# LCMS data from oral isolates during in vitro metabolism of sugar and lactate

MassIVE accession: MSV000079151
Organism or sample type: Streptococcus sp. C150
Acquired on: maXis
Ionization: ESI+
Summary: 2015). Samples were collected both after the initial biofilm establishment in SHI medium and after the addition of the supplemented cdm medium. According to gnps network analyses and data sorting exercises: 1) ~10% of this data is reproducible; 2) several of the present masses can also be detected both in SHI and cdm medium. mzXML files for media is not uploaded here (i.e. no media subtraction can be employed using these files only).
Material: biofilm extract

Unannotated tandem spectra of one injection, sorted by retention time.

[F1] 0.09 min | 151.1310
94.077[3%] 106.063[9%] 107.074[3%] 120.081[25%] 122.099[3%] 123.062[4%] 127.987[3%] 128.022[2%] 130.070[2%] 132.004[3%] 134.096[42%] 134.939[3%] 135.005[2%] 135.103[100%] 136.107[17%] 148.108[2%] 149.008[2%] 151.131[23%]

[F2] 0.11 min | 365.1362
185.096[7%] 229.911[10%] 231.171[8%] 232.923[10%] 235.127[13%] 237.913[11%] 239.860[12%] 245.998[7%] 247.934[13%] 257.878[8%] 283.892[10%] 301.009[8%] 331.110[9%] 337.888[8%] 341.234[7%] 343.254[7%] 363.237[11%] 365.135[100%]

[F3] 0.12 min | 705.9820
231.141[9%] 264.773[14%] 339.360[13%] 344.963[9%] 387.926[10%] 407.865[13%] 461.699[8%] 516.122[9%] 519.990[8%] 562.014[13%] 582.048[8%] 602.029[16%] 644.009[100%] 645.008[22%] 646.021[16%] 647.041[8%] 691.964[9%] 705.975[31%]

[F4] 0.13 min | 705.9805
252.929[8%] 324.990[9%] 358.199[8%] 366.384[9%] 479.020[10%] 504.867[8%] 515.064[7%] 518.334[7%] 543.797[8%] 550.813[9%] 602.032[13%] 619.868[9%] 622.969[8%] 634.953[12%] 644.010[100%] 645.012[15%] 646.010[7%] 705.979[16%]

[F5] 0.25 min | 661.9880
114.894[3%] 190.916[4%] 203.049[4%] 219.031[3%] 220.900[3%] 234.889[4%] 242.927[3%] 260.842[4%] 276.815[2%] 286.849[5%] 302.818[3%] 304.896[5%] 386.847[4%] 392.924[2%] 394.879[3%] 493.845[3%] 659.984[100%] 661.984[12%]

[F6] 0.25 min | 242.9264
104.992[13%] 106.951[28%] 106.971[12%] 120.967[29%] 142.051[16%] 174.938[12%] 175.033[13%] 177.062[10%] 189.018[11%] 196.882[42%] 198.876[14%] 203.053[100%] 204.057[20%] 211.104[12%] 219.016[14%] 225.066[14%] 241.022[17%] 241.122[14%]

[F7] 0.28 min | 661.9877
112.897[11%] 180.904[11%] 196.875[11%] 203.052[31%] 212.851[13%] 219.026[13%] 229.980[8%] 298.816[19%] 300.859[28%] 302.744[10%] 304.830[8%] 316.836[10%] 338.815[14%] 444.692[16%] 446.680[12%] 448.725[18%] 478.879[10%] 659.986[100%]

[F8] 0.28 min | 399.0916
96.921[5%] 116.069[5%] 158.925[9%] 170.098[6%] 180.903[100%] 182.903[14%] 196.873[6%] 203.047[8%] 204.885[5%] 217.033[5%] 219.025[41%] 220.043[5%] 221.027[5%] 221.989[5%] 234.911[5%] 300.860[12%] 336.846[5%] 397.136[5%]

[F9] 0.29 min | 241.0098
107.053[17%] 117.023[13%] 120.965[12%] 121.014[15%] 127.038[10%] 131.000[11%] 142.949[23%] 148.991[13%] 151.983[20%] 164.929[17%] 180.904[13%] 181.140[11%] 196.110[12%] 198.069[10%] 199.944[12%] 203.052[100%] 210.059[14%] 211.104[11%]

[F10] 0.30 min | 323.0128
118.087[3%] 124.938[4%] 142.947[100%] 143.950[3%] 144.062[4%] 160.953[3%] 163.061[13%] 164.927[5%] 165.044[5%] 185.955[4%] 186.971[3%] 203.050[11%] 204.051[5%] 225.069[3%] 246.989[4%] 262.891[4%] 284.883[3%] 321.016[3%]

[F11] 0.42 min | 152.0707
104.052[4%] 107.070[4%] 110.010[4%] 110.034[7%] 110.976[6%] 113.038[4%] 115.010[5%] 119.014[5%] 120.082[12%] 121.085[4%] 133.031[4%] 133.054[5%] 134.095[21%] 134.119[4%] 135.102[51%] 136.107[16%] 150.076[21%] 150.128[100%]

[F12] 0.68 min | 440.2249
128.083[15%] 141.118[15%] 158.092[24%] 166.086[13%] 181.094[14%] 185.104[16%] 265.894[13%] 266.115[13%] 297.120[19%] 310.166[14%] 348.127[17%] 359.054[13%] 373.916[22%] 392.049[19%] 393.982[13%] 423.240[15%] 431.663[15%] 440.222[100%]

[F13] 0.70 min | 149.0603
103.051[12%] 104.055[4%] 105.067[4%] 106.008[5%] 107.071[10%] 108.052[4%] 110.978[4%] 120.080[15%] 128.015[5%] 130.068[4%] 131.048[4%] 132.003[17%] 134.096[46%] 135.104[100%] 136.109[12%] 138.977[5%] 147.032[5%] 147.184[7%]

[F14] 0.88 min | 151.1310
91.044[6%] 94.069[6%] 105.065[5%] 106.063[8%] 107.074[6%] 108.044[6%] 108.077[7%] 110.074[5%] 120.079[5%] 129.098[7%] 132.001[20%] 134.097[43%] 135.103[100%] 136.107[8%] 137.106[5%] 139.057[5%] 149.115[4%] 151.130[25%]

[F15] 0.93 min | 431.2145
171.074[19%] 183.146[12%] 205.084[11%] 207.073[9%] 226.058[10%] 227.133[15%] 243.101[10%] 263.098[10%] 299.874[11%] 304.875[9%] 318.351[13%] 319.127[12%] 341.938[12%] 363.180[10%] 364.881[10%] 367.837[10%] 368.452[12%] 431.211[100%]

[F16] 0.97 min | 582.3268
129.103[21%] 157.098[12%] 171.070[13%] 182.135[14%] 187.107[37%] 215.138[25%] 240.132[12%] 244.988[12%] 288.048[15%] 332.121[14%] 337.127[12%] 351.178[13%] 357.176[12%] 360.893[12%] 365.985[12%] 489.016[14%] 514.121[16%] 582.321[100%]

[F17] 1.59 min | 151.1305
90.976[7%] 92.059[7%] 105.037[6%] 106.065[7%] 110.008[8%] 120.081[13%] 122.019[6%] 123.070[7%] 124.016[11%] 132.005[17%] 132.080[7%] 133.884[6%] 134.095[53%] 135.104[100%] 136.107[26%] 136.934[9%] 142.992[10%] 151.130[51%]

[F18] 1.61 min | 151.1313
93.088[5%] 107.049[6%] 108.083[4%] 110.008[5%] 116.926[5%] 120.079[9%] 121.075[5%] 122.021[4%] 122.036[6%] 125.109[4%] 132.003[7%] 132.082[4%] 133.084[8%] 134.095[53%] 135.102[100%] 136.108[9%] 137.118[4%] 151.131[26%]

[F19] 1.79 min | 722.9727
415.931[10%] 436.893[13%] 461.139[9%] 466.802[14%] 505.950[10%] 511.921[10%] 517.995[14%] 544.995[16%] 545.678[11%] 563.477[11%] 602.017[10%] 606.440[10%] 632.963[11%] 644.005[100%] 655.731[10%] 692.880[12%] 696.915[12%] 702.949[10%]

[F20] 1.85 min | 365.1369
231.092[70%] 236.056[68%] 254.950[76%] 258.942[85%] 276.950[73%] 281.910[83%] 296.907[100%] 297.903[75%] 299.995[83%] 303.078[73%] 317.077[72%] 325.180[75%] 334.126[68%] 340.971[83%] 342.819[81%] 351.074[71%] 359.243[91%] 363.088[81%]

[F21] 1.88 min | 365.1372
119.017[12%] 143.077[13%] 214.915[10%] 217.056[11%] 220.944[9%] 238.890[9%] 244.169[12%] 252.936[10%] 279.216[9%] 281.069[9%] 282.084[10%] 299.091[22%] 313.251[11%] 327.224[11%] 335.117[10%] 342.244[10%] 360.194[10%] 365.135[100%]

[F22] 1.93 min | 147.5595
87.964[9%] 88.013[11%] 96.966[15%] 105.999[17%] 108.985[12%] 116.972[17%] 120.079[12%] 124.014[26%] 128.020[13%] 134.091[17%] 134.952[7%] 135.104[100%] 135.992[6%] 146.057[16%]

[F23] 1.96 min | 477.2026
149.059[11%] 212.068[11%] 217.071[13%] 237.088[11%] 239.955[13%] 279.077[11%] 279.158[11%] 283.105[100%] 284.103[20%] 301.102[11%] 317.097[19%] 335.079[18%] 385.890[11%] 389.099[16%] 407.118[11%] 424.658[11%] 456.059[12%] 471.687[13%]

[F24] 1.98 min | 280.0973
107.048[46%] 127.986[35%] 137.025[31%] 156.082[42%] 168.072[37%] 173.104[30%] 178.046[42%] 192.984[30%] 194.022[29%] 209.111[29%] 233.142[39%] 234.106[41%] 238.134[53%] 241.008[30%] 245.063[29%] 255.121[29%] 256.952[30%] 280.095[100%]

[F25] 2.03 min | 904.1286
283.034[5%] 283.104[37%] 284.105[11%] 285.102[5%] 301.116[5%] 410.833[4%] 413.928[4%] 446.929[4%] 476.805[4%] 502.950[4%] 561.467[4%] 569.066[4%] 592.635[6%] 644.010[100%] 645.008[16%] 646.013[6%] 668.498[4%] 759.247[5%]

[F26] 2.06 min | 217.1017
101.949[13%] 118.072[14%] 119.052[14%] 125.925[14%] 128.986[14%] 134.941[13%] 142.067[12%] 143.076[31%] 144.079[100%] 145.077[17%] 145.932[16%] 167.026[13%] 174.991[33%] 184.990[16%] 190.142[12%] 191.101[15%] 200.144[14%] 213.980[14%]

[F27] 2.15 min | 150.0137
91.052[5%] 104.005[5%] 107.010[5%] 110.008[8%] 110.972[4%] 115.055[5%] 116.933[5%] 120.080[8%] 122.076[3%] 128.018[5%] 132.001[9%] 133.003[3%] 134.004[4%] 134.096[41%] 135.103[100%] 136.107[17%] 150.012[4%]

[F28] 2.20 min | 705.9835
253.132[9%] 350.947[9%] 357.209[9%] 407.487[8%] 478.001[8%] 493.696[10%] 531.113[8%] 544.772[8%] 562.038[8%] 582.014[8%] 587.365[9%] 602.020[22%] 622.021[8%] 644.006[100%] 645.004[18%] 703.234[10%] 703.925[10%] 705.986[34%]

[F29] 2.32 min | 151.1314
105.051[12%] 105.073[11%] 107.086[14%] 110.957[9%] 116.931[10%] 116.967[8%] 118.066[8%] 118.917[10%] 119.075[10%] 120.080[15%] 122.096[12%] 132.004[20%] 134.097[33%] 134.853[10%] 135.102[100%] 136.105[8%] 148.111[10%] 151.128[44%]

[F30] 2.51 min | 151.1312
99.945[4%] 105.055[6%] 106.135[4%] 107.074[6%] 110.010[4%] 120.080[19%] 124.012[5%] 128.022[5%] 128.983[5%] 131.005[6%] 132.006[6%] 134.097[40%] 134.938[5%] 135.103[100%] 136.106[11%] 136.885[3%] 149.069[6%] 151.130[36%]

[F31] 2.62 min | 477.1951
168.064[13%] 192.888[14%] 222.898[12%] 223.028[12%] 237.109[12%] 238.979[12%] 246.117[14%] 246.851[12%] 251.085[52%] 252.087[15%] 256.009[14%] 257.888[12%] 269.136[13%] 377.914[13%] 378.127[22%] 413.908[13%] 475.685[13%] 477.196[100%]

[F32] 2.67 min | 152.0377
95.082[10%] 107.086[8%] 108.989[9%] 110.945[9%] 110.976[7%] 116.926[8%] 117.058[9%] 120.081[9%] 128.985[9%] 132.004[16%] 134.095[36%] 135.104[82%] 136.106[26%] 140.917[9%] 143.063[8%] 144.038[14%] 150.016[8%] 150.128[100%]

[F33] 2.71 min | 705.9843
127.089[10%] 235.112[12%] 313.106[11%] 317.971[10%] 357.848[11%] 444.660[10%] 457.969[10%] 555.991[10%] 582.019[17%] 602.029[15%] 602.530[11%] 624.923[11%] 636.840[10%] 644.012[100%] 644.158[12%] 644.994[17%] 646.024[16%] 705.977[26%]

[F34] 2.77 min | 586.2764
101.069[9%] 272.175[9%] 273.167[11%] 303.053[8%] 339.169[10%] 340.171[11%] 402.964[9%] 412.448[10%] 483.210[9%] 512.277[9%] 519.981[8%] 521.971[8%] 558.011[12%] 566.287[17%] 575.776[13%] 576.305[8%] 578.237[8%] 586.277[100%]

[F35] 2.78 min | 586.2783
143.116[8%] 163.043[8%] 259.841[9%] 311.167[14%] 324.004[8%] 339.166[8%] 371.173[11%] 388.691[9%] 409.390[8%] 456.994[9%] 502.767[10%] 516.036[9%] 525.692[10%] 544.678[9%] 547.660[10%] 558.013[13%] 584.273[14%] 586.274[100%]

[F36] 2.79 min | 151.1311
95.076[7%] 104.054[4%] 108.079[6%] 110.010[6%] 111.010[6%] 116.931[6%] 116.963[7%] 118.078[7%] 120.078[10%] 128.985[12%] 132.001[4%] 134.096[44%] 134.961[5%] 135.103[100%] 136.106[15%] 137.108[5%] 147.032[5%] 151.130[22%]

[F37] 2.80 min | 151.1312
93.063[7%] 104.048[4%] 106.001[4%] 106.065[4%] 107.067[4%] 109.087[4%] 110.010[4%] 120.081[9%] 121.083[3%] 122.062[3%] 132.003[10%] 134.095[27%] 134.862[5%] 134.943[4%] 135.103[100%] 136.107[10%] 138.094[3%] 151.128[18%]

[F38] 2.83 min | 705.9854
213.133[9%] 302.877[13%] 411.947[11%] 442.363[9%] 447.910[11%] 506.227[9%] 514.067[9%] 517.411[10%] 523.901[12%] 540.988[11%] 568.933[11%] 583.609[10%] 602.005[23%] 623.024[9%] 644.009[100%] 645.012[29%] 648.672[9%] 689.945[9%]

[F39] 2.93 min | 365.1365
154.903[10%] 165.986[12%] 193.083[16%] 215.949[11%] 247.067[11%] 247.950[13%] 250.057[15%] 254.073[11%] 275.079[11%] 284.053[12%] 289.111[11%] 298.226[12%] 308.671[13%] 310.152[11%] 337.210[21%] 341.247[13%] 363.165[15%] 365.133[100%]

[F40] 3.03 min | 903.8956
267.106[9%] 280.079[8%] 283.104[29%] 284.105[8%] 381.171[8%] 399.954[10%] 429.507[10%] 434.218[10%] 468.856[9%] 472.029[13%] 621.783[8%] 644.009[100%] 644.088[10%] 645.010[23%] 659.176[10%] 664.101[9%] 706.002[8%] 731.855[10%]

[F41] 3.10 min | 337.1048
127.002[17%] 192.018[13%] 217.065[18%] 249.088[25%] 255.112[15%] 261.216[15%] 267.101[45%] 268.089[14%] 279.063[15%] 285.110[36%] 286.114[19%] 295.095[99%] 303.121[21%] 313.103[100%] 331.117[56%] 332.123[27%] 333.112[13%] 337.105[50%]

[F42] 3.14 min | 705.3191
107.963[10%] 236.965[9%] 260.118[18%] 319.150[10%] 339.133[10%] 446.208[10%] 447.194[10%] 522.603[10%] 550.057[11%] 577.256[9%] 581.556[10%] 602.008[14%] 620.250[9%] 644.007[100%] 645.007[13%] 683.701[9%] 702.838[12%] 705.321[34%]

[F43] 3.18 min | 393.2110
107.967[11%] 121.014[11%] 143.120[10%] 145.058[10%] 213.157[10%] 246.855[10%] 280.049[10%] 297.035[10%] 298.003[11%] 301.866[10%] 308.004[13%] 310.990[13%] 340.009[16%] 347.199[11%] 359.024[11%] 359.413[11%] 383.206[15%] 393.207[100%]

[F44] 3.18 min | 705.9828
127.083[14%] 185.082[12%] 189.087[12%] 212.158[15%] 417.918[13%] 449.124[16%] 467.951[11%] 524.607[17%] 580.244[11%] 582.639[11%] 583.028[12%] 616.959[13%] 622.024[19%] 644.008[100%] 645.015[41%] 687.141[15%] 702.042[12%] 705.988[44%]

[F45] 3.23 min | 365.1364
179.022[16%] 192.943[15%] 215.970[15%] 227.086[19%] 231.079[17%] 254.092[14%] 282.138[18%] 285.090[17%] 287.076[21%] 289.797[19%] 308.074[14%] 310.915[16%] 314.905[14%] 317.194[17%] 320.143[15%] 330.021[18%] 337.204[16%] 365.136[100%]

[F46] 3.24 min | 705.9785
123.012[11%] 256.041[13%] 315.071[11%] 341.236[10%] 395.161[12%] 447.031[13%] 456.136[10%] 460.025[11%] 476.962[12%] 514.943[13%] 517.982[13%] 550.253[12%] 552.529[11%] 582.010[23%] 594.104[12%] 644.006[100%] 645.005[12%] 705.984[22%]

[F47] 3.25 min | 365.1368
137.097[9%] 144.024[9%] 158.965[10%] 194.980[10%] 215.079[12%] 244.163[9%] 262.079[10%] 279.080[9%] 306.040[9%] 311.148[10%] 317.155[12%] 327.223[18%] 335.015[10%] 338.679[11%] 346.066[14%] 347.047[9%] 354.667[11%] 365.135[100%]

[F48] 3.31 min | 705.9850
171.073[14%] 189.083[12%] 202.083[11%] 234.073[10%] 422.164[11%] 488.061[11%] 493.369[13%] 515.860[13%] 565.530[10%] 574.148[14%] 582.010[10%] 612.198[16%] 617.977[11%] 621.202[12%] 644.011[100%] 645.014[23%] 646.016[16%] 705.984[30%]

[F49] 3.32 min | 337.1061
107.088[14%] 140.044[11%] 198.066[13%] 201.023[12%] 202.094[13%] 234.173[12%] 249.089[59%] 267.099[31%] 285.109[22%] 291.096[13%] 295.097[31%] 303.123[36%] 313.106[81%] 314.111[27%] 315.126[18%] 318.148[12%] 331.116[100%] 332.119[29%]

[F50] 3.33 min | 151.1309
103.051[6%] 105.069[7%] 106.065[6%] 107.072[7%] 108.081[7%] 108.985[6%] 117.960[7%] 118.063[5%] 119.019[7%] 120.081[11%] 122.094[7%] 128.020[7%] 132.002[5%] 133.008[6%] 134.096[34%] 135.103[100%] 136.108[9%] 151.129[18%]

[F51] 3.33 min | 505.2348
203.094[10%] 208.010[10%] 212.147[11%] 249.091[16%] 267.105[16%] 268.101[14%] 285.110[19%] 291.127[13%] 295.096[40%] 296.101[11%] 303.123[40%] 313.105[100%] 314.104[16%] 331.118[52%] 332.130[16%] 333.123[10%] 415.083[11%] 505.231[26%]

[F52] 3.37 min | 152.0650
105.057[5%] 107.076[4%] 108.042[4%] 109.075[3%] 110.972[4%] 115.956[3%] 120.079[5%] 122.061[4%] 124.016[4%] 128.022[4%] 132.002[4%] 134.097[20%] 134.941[5%] 135.103[52%] 136.106[6%] 148.111[4%] 150.011[4%] 150.127[100%]

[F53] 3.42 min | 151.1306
93.070[5%] 102.041[7%] 118.917[5%] 119.070[5%] 120.079[11%] 128.018[5%] 128.954[5%] 128.985[4%] 130.964[4%] 132.007[5%] 134.096[27%] 135.104[100%] 136.109[9%] 136.927[5%] 146.028[5%] 148.113[4%] 149.120[4%] 151.129[32%]

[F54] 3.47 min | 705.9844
147.076[15%] 185.093[14%] 285.100[12%] 326.121[13%] 341.185[11%] 433.505[12%] 534.481[12%] 534.955[12%] 544.591[13%] 546.980[13%] 622.039[11%] 644.008[100%] 644.998[23%] 645.036[25%] 687.292[13%] 703.018[14%] 703.323[12%] 705.981[36%]

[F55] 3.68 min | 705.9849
171.076[11%] 173.094[19%] 189.095[12%] 314.170[13%] 323.177[12%] 340.017[13%] 365.132[12%] 466.863[14%] 499.017[12%] 501.430[12%] 508.931[16%] 519.473[14%] 583.999[14%] 591.061[12%] 613.168[11%] 622.019[15%] 644.008[100%] 645.016[14%]

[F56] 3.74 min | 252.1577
109.074[9%] 138.019[8%] 152.997[8%] 163.030[8%] 167.917[8%] 168.924[8%] 173.940[10%] 174.095[10%] 194.938[8%] 202.117[9%] 211.148[7%] 214.997[7%] 218.069[7%] 223.097[7%] 230.926[8%] 231.011[8%] 234.944[8%] 252.158[100%]

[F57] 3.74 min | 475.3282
145.015[10%] 173.133[10%] 209.961[9%] 229.154[24%] 255.096[13%] 263.127[11%] 276.890[13%] 346.073[8%] 360.156[10%] 375.175[9%] 381.668[10%] 405.994[15%] 407.082[9%] 435.687[12%] 458.698[12%] 460.234[9%] 461.516[11%] 475.324[100%]

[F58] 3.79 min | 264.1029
118.923[12%] 120.085[10%] 125.074[11%] 138.056[10%] 154.977[10%] 160.053[10%] 165.031[10%] 169.056[9%] 172.113[10%] 191.024[10%] 195.036[13%] 219.916[10%] 225.054[11%] 227.065[10%] 245.129[23%] 246.126[11%] 256.114[12%] 264.100[100%]

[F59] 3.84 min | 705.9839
167.124[19%] 242.152[14%] 265.992[13%] 284.999[15%] 326.351[14%] 362.180[15%] 380.984[12%] 382.388[13%] 390.930[13%] 471.920[13%] 493.405[12%] 550.846[12%] 644.013[100%] 645.013[54%] 651.290[13%] 703.345[18%] 703.793[19%] 705.977[35%]

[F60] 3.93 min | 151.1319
107.049[6%] 107.068[6%] 108.079[6%] 110.972[6%] 117.071[5%] 120.077[5%] 121.095[7%] 132.002[9%] 133.969[8%] 134.096[64%] 135.104[100%] 136.107[22%] 137.106[5%] 138.155[6%] 144.046[7%] 148.109[11%] 149.054[7%] 151.130[31%]

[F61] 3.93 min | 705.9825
180.086[11%] 256.120[10%] 389.393[8%] 422.054[9%] 469.481[11%] 476.545[11%] 481.200[10%] 537.369[14%] 555.287[8%] 560.675[13%] 602.032[9%] 622.037[10%] 624.341[10%] 644.008[100%] 645.005[18%] 698.850[11%] 704.395[10%] 705.978[30%]

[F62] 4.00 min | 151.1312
104.013[7%] 106.063[5%] 107.068[5%] 110.014[5%] 116.972[6%] 119.073[14%] 120.082[12%] 122.093[3%] 130.064[8%] 132.004[7%] 133.008[5%] 134.095[45%] 135.103[100%] 136.105[13%] 138.054[4%] 148.113[7%] 151.130[28%]

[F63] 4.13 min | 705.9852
107.965[11%] 238.119[11%] 282.000[11%] 351.959[11%] 397.141[10%] 426.983[11%] 477.132[13%] 481.227[9%] 491.453[14%] 491.506[11%] 516.036[10%] 517.996[11%] 594.463[15%] 617.260[16%] 623.606[12%] 631.833[13%] 644.009[100%] 673.452[10%]

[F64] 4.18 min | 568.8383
115.083[16%] 204.003[19%] 226.120[24%] 230.113[100%] 231.112[22%] 232.125[17%] 315.011[16%] 342.200[16%] 374.417[20%] 395.960[16%] 462.204[21%] 468.242[24%] 483.171[21%] 507.783[16%] 522.708[16%] 559.808[17%] 560.374[22%] 568.831[42%]

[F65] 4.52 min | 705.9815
230.113[14%] 388.405[13%] 418.676[14%] 420.482[14%] 428.469[11%] 449.352[12%] 456.838[12%] 503.263[16%] 546.283[12%] 601.998[12%] 617.290[12%] 632.904[13%] 640.960[14%] 643.859[12%] 644.009[100%] 645.001[27%] 703.979[12%] 705.983[28%]

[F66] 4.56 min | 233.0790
91.054[6%] 96.090[5%] 97.997[5%] 98.977[5%] 105.030[4%] 119.062[5%] 128.985[7%] 131.010[4%] 140.049[5%] 140.962[5%] 157.072[11%] 158.070[4%] 194.944[5%] 205.079[12%] 209.036[4%] 215.976[5%] 231.071[5%] 233.078[100%]

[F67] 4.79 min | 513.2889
141.101[12%] 171.148[32%] 199.142[18%] 227.103[14%] 245.112[100%] 246.115[29%] 332.673[12%] 342.181[31%] 358.209[15%] 375.242[14%] 404.904[11%] 405.223[12%] 414.218[46%] 414.712[39%] 415.216[20%] 427.264[23%] 455.262[19%] 456.271[16%]

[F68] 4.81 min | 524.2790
171.147[20%] 173.157[9%] 199.140[12%] 217.141[7%] 235.103[8%] 365.091[8%] 378.947[9%] 379.913[8%] 394.907[8%] 397.157[8%] 420.155[7%] 425.209[100%] 425.711[51%] 426.214[15%] 452.784[10%] 506.241[8%] 508.236[9%] 524.278[13%]

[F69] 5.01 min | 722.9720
99.995[13%] 182.046[13%] 235.051[12%] 307.229[12%] 323.904[11%] 342.970[15%] 396.217[15%] 431.275[19%] 442.895[13%] 622.038[16%] 642.907[13%] 644.005[100%] 647.026[12%] 691.624[11%] 696.269[18%] 701.952[13%] 702.981[12%] 714.361[13%]

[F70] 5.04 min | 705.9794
226.160[15%] 305.150[11%] 306.138[16%] 356.198[10%] 369.986[15%] 393.919[12%] 490.046[10%] 542.169[12%] 542.558[11%] 602.024[19%] 610.042[11%] 622.009[11%] 622.041[16%] 629.938[12%] 644.007[100%] 645.005[16%] 646.040[12%] 705.976[21%]

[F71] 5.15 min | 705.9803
181.057[15%] 193.995[13%] 248.060[12%] 327.233[20%] 347.162[12%] 380.938[13%] 396.043[15%] 438.930[12%] 456.004[14%] 480.882[13%] 509.178[14%] 578.544[13%] 592.844[12%] 601.998[19%] 644.006[100%] 660.669[13%] 674.905[13%] 705.971[15%]

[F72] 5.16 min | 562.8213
118.085[20%] 171.147[18%] 199.143[44%] 227.104[19%] 229.114[40%] 309.210[15%] 330.220[17%] 344.182[100%] 345.185[18%] 359.207[17%] 391.212[23%] 405.206[27%] 405.712[17%] 427.268[25%] 455.259[16%] 463.752[30%] 472.266[21%] 555.326[20%]

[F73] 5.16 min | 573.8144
171.147[27%] 201.150[13%] 208.099[13%] 242.165[15%] 331.176[13%] 358.214[12%] 367.151[16%] 425.487[13%] 426.224[13%] 474.327[15%] 474.740[100%] 475.246[55%] 475.749[41%] 478.476[13%] 488.792[13%] 534.881[14%] 571.919[15%] 573.813[39%]

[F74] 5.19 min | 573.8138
171.149[14%] 200.152[16%] 219.076[13%] 344.179[20%] 352.885[15%] 426.720[26%] 433.207[14%] 455.269[14%] 474.740[100%] 475.249[93%] 475.737[20%] 475.798[14%] 476.251[16%] 480.001[15%] 500.063[14%] 505.896[14%] 524.776[15%] 573.807[22%]
